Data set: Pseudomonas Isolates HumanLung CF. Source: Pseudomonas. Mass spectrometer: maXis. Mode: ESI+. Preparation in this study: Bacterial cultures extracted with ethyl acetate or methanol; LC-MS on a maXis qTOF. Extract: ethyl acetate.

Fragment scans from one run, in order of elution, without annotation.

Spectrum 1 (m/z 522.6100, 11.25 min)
158.9590   33,
184.8824   36,
185.0474   47,
200.1935   32,
256.1031   33,
270.3144   47,
276.1453   48,
320.8578   32,
439.1844   34,
454.8960   31,
455.3130   100,
474.4524   38,
485.7697   53,
503.3112   36,
519.3197   36,
520.3041   35,
520.7807   42,
520.8352   48

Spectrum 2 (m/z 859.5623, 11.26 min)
154.8914   22,
158.9657   24,
226.9500   82,
227.9523   24,
253.2263   25,
314.9396   24,
423.3514   22,
441.2978   100,
442.2965   36,
558.8518   24,
720.4435   22,
742.8254   22,
804.2710   22,
855.5355   33,
855.6228   22,
856.6161   26,
857.5029   48,
857.5403   26

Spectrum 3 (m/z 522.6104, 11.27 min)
165.0849   24,
177.1121   24,
227.0891   30,
232.1330   32,
240.9331   24,
267.2545   25,
270.2815   29,
297.2614   29,
314.1985   26,
348.1281   26,
374.1564   24,
455.3095   100,
456.3189   51,
472.9019   27,
485.7782   24,
493.1469   27,
503.3065   31,
519.8228   34

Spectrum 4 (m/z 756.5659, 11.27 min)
164.0072   10,
184.0751   14,
227.1251   7,
270.9710   10,
325.0042   6,
325.0616   6,
413.2274   7,
430.9305   6,
588.9845   7,
695.3610   8,
696.3481   23,
711.3806   95,
712.3821   100,
713.3831   42,
714.3840   13,
752.3927   7,
753.4207   8,
754.5370   20

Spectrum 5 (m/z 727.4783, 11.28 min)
75.0615   32,
95.0858   28,
135.1176   23,
226.9541   78,
294.9358   40,
563.4993   55,
564.4958   29,
585.4727   42,
591.5389   30,
657.3694   26,
658.4674   25,
673.4083   23,
685.4321   100,
686.4348   57,
706.8366   30,
724.9683   23,
725.4214   30,
725.4429   40

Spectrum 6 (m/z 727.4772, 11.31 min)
135.0044   20,
205.0420   19,
225.2252   19,
265.1770   21,
269.9743   19,
276.1222   21,
311.2748   19,
394.2038   18,
404.9179   19,
563.6365   23,
565.0214   19,
590.5344   19,
591.5599   29,
658.3712   19,
685.4347   100,
686.4365   29,
725.4410   32,
725.6389   20

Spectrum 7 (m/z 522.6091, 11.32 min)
177.1095   72,
184.8915   53,
199.1701   51,
227.1613   59,
243.1403   50,
270.3307   74,
271.1132   53,
300.9883   51,
317.9057   62,
367.0363   48,
390.1730   57,
433.7682   62,
449.1642   56,
453.1833   58,
455.3166   80,
456.3232   57,
463.3842   56,
520.3401   100

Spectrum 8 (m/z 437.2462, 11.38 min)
115.0723   46,
167.0437   48,
175.9541   51,
211.1175   47,
226.9601   48,
247.1868   44,
272.0999   45,
301.0811   44,
304.7796   42,
316.2862   46,
320.8681   42,
371.2313   46,
388.8806   58,
434.2782   41,
434.3439   53,
435.1376   43,
435.2015   100,
435.3344   48

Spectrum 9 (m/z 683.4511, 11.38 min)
72.9341   71,
129.9866   72,
137.0044   65,
163.1503   86,
186.0311   67,
265.9652   64,
284.2747   72,
349.2797   72,
385.1895   65,
446.8349   74,
477.3079   64,
524.3324   68,
613.3734   75,
626.9992   65,
648.2504   80,
663.4469   90,
679.4316   100,
681.4211   90

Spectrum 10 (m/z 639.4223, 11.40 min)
125.1196   28,
129.9889   31,
199.0940   30,
226.9419   43,
243.9566   34,
354.9320   30,
362.9295   47,
363.9245   40,
364.9246   42,
366.9787   29,
424.6868   28,
430.9205   33,
569.3164   100,
570.3038   36,
593.6101   36,
636.2247   30,
637.3878   30,
637.4932   63

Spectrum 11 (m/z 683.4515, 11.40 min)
215.0908   64,
219.2068   52,
226.9516   90,
227.9624   51,
242.9229   51,
311.9594   52,
329.2431   51,
441.3004   63,
457.2722   100,
540.2929   51,
547.4657   67,
606.4402   60,
613.3499   84,
617.4985   70,
631.3410   53,
637.5804   55,
663.4594   58,
679.4796   78

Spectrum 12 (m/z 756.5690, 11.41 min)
158.9613   5,
164.0056   4,
166.2167   4,
184.0726   9,
226.9489   4,
556.8638   6,
685.4166   4,
695.3444   4,
696.3514   12,
697.3528   6,
710.3768   5,
711.3795   100,
712.3832   60,
713.3841   35,
714.3898   9,
715.4055   4,
752.5361   4,
754.5379   8

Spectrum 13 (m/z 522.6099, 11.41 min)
135.0066   47,
149.0199   52,
170.1646   43,
172.0358   49,
172.1063   48,
178.1833   45,
189.0117   46,
203.1600   43,
215.0937   43,
270.3141   75,
287.7674   51,
309.1683   55,
318.9136   56,
388.8531   69,
441.1834   46,
455.3412   46,
485.2913   75,
520.3185   100

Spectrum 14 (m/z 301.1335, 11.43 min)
165.0108   71,
199.0885   67,
237.2567   73,
249.1741   70,
252.2773   59,
283.1790   100,
285.1712   59,
298.8758   58,
299.1750   53,
299.2302   65

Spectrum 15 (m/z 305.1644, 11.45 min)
121.9903   22,
209.7609   17,
231.0791   13,
247.1555   18,
262.0271   12,
268.9810   12,
303.1010   100,
303.1397   60

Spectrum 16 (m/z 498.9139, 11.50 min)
90.9747   8,
158.9642   14,
175.0141   16,
226.9503   100,
227.9509   10,
228.9533   11,
255.0757   8,
307.8932   8,
362.9258   23,
363.9288   21,
432.9193   9,
455.3094   13,
455.3928   8,
456.3182   18,
463.3030   8,
463.7742   8,
497.2826   9,
497.3129   16

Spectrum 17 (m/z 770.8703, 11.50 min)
108.0802   9,
158.9607   14,
176.9915   8,
195.0052   11,
226.9500   100,
247.2153   8,
279.0892   8,
292.9721   10,
294.9294   17,
294.9951   11,
362.9280   14,
430.9167   34,
498.9022   11,
533.3513   8,
575.4997   14,
634.8768   22,
766.6188   10,
767.1533   9

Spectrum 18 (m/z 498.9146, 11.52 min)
71.0551   8,
116.9173   7,
158.0170   6,
158.9634   7,
185.1176   5,
226.9503   100,
271.2504   7,
291.2340   6,
294.9483   9,
298.9789   6,
362.9243   15,
430.9131   9,
458.1902   9,
463.7692   5,
485.3395   6,
494.1987   6,
497.2364   6,
497.3121   11

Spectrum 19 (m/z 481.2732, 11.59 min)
149.0224   21,
244.1245   26,
287.1704   23,
310.3380   25,
343.1896   24,
344.8688   26,
351.7232   21,
369.8239   24,
375.4351   21,
376.2374   24,
441.2996   100,
441.3693   44,
442.2986   39,
442.3502   21,
461.2960   21,
478.3608   20,
479.2148   22,
479.3139   22

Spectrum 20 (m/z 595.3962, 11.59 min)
113.1552   60,
133.0854   54,
135.0020   51,
226.9533   100,
294.9366   64,
309.2174   66,
398.3264   70,
469.2458   55,
476.5345   54,
510.2798   59,
525.2932   81,
526.2918   87,
529.4383   62,
551.6177   67,
572.5560   57,
575.4351   62,
577.3554   61,
591.4039   66

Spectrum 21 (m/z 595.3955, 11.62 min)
168.1823   54,
184.8930   54,
226.9590   58,
243.1214   62,
246.1088   59,
256.9643   68,
259.0437   63,
323.1201   55,
362.9308   59,
375.1923   56,
457.3219   56,
473.3086   54,
509.2677   90,
525.2845   100,
526.2883   81,
590.9158   55,
593.5208   85,
593.8941   67

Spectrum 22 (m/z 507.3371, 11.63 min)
129.9863   14,
197.1114   17,
200.1088   15,
272.1360   17,
290.1655   13,
320.3009   14,
323.9611   14,
331.1340   14,
369.2425   14,
380.8362   15,
384.0462   14,
437.2386   30,
437.3513   16,
441.3012   19,
469.3306   19,
504.5116   100,
505.5175   64,
505.6807   15

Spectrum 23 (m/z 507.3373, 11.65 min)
105.0718   15,
129.9912   12,
167.0127   12,
200.0976   18,
226.9482   13,
254.1484   11,
302.1593   12,
305.9757   12,
320.1799   13,
357.1960   12,
381.1902   11,
390.2787   14,
437.2346   36,
469.3218   22,
504.5110   100,
505.1172   15,
505.3313   16,
505.5146   65

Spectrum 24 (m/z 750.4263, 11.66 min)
693.3476   3,
709.3824   100,
710.3838   37,
711.3812   44,
712.3836   16,
713.3843   4

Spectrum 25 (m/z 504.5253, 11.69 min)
84.9794   23,
108.0914   24,
184.8960   24,
200.1035   27,
231.0856   23,
287.1405   24,
332.4066   23,
335.1146   26,
361.0273   30,
377.1610   27,
408.3525   22,
425.4342   23,
437.2337   100,
448.5491   22,
451.2880   27,
457.2376   27,
501.2598   40,
501.3480   24

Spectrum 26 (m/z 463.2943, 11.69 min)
149.0245   9,
226.9506   10,
257.9310   8,
270.9757   9,
302.0768   9,
312.3396   9,
345.3868   10,
361.2012   9,
393.2042   19,
393.2842   9,
405.2225   9,
419.3071   13,
460.2820   9,
460.8012   15,
461.2776   16,
461.3128   9,
461.5015   9,
463.2980   100

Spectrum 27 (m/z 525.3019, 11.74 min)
94.0633   15,
134.9997   15,
186.0881   15,
210.1531   17,
226.9486   14,
271.3226   15,
285.8839   14,
320.8626   16,
323.9827   22,
388.8533   15,
436.8688   16,
449.0163   15,
455.2607   14,
490.3143   20,
522.3707   16,
522.5935   100,
523.4855   22,
523.5944   39

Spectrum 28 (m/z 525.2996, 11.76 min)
76.1097   11,
120.9837   10,
191.1018   12,
294.9398   12,
298.6761   11,
307.2646   11,
313.3137   12,
325.0613   22,
346.0446   12,
393.0545   11,
463.2593   12,
484.8924   11,
489.2968   11,
522.4641   16,
522.5953   100,
523.2956   17,
523.5953   27,
523.7902   14

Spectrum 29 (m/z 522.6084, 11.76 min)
108.0953   79,
250.9547   74,
257.0947   83,
270.3174   100,
329.1672   74,
388.2098   72,
426.2750   69,
430.9089   74,
447.1923   76,
455.3159   98,
455.3793   85,
468.2531   76,
483.3540   72,
486.0541   90,
504.4374   74,
509.2931   69,
519.8360   85,
520.3760   81

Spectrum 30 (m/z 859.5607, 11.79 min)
117.8529   50,
136.1163   45,
158.9633   68,
210.1215   51,
226.9517   84,
229.2019   60,
243.9413   45,
250.2212   63,
265.9630   59,
270.0228   45,
285.9985   49,
329.2362   100,
441.2974   82,
465.2104   43,
495.9036   45,
793.5043   52,
828.5455   45,
857.5500   78
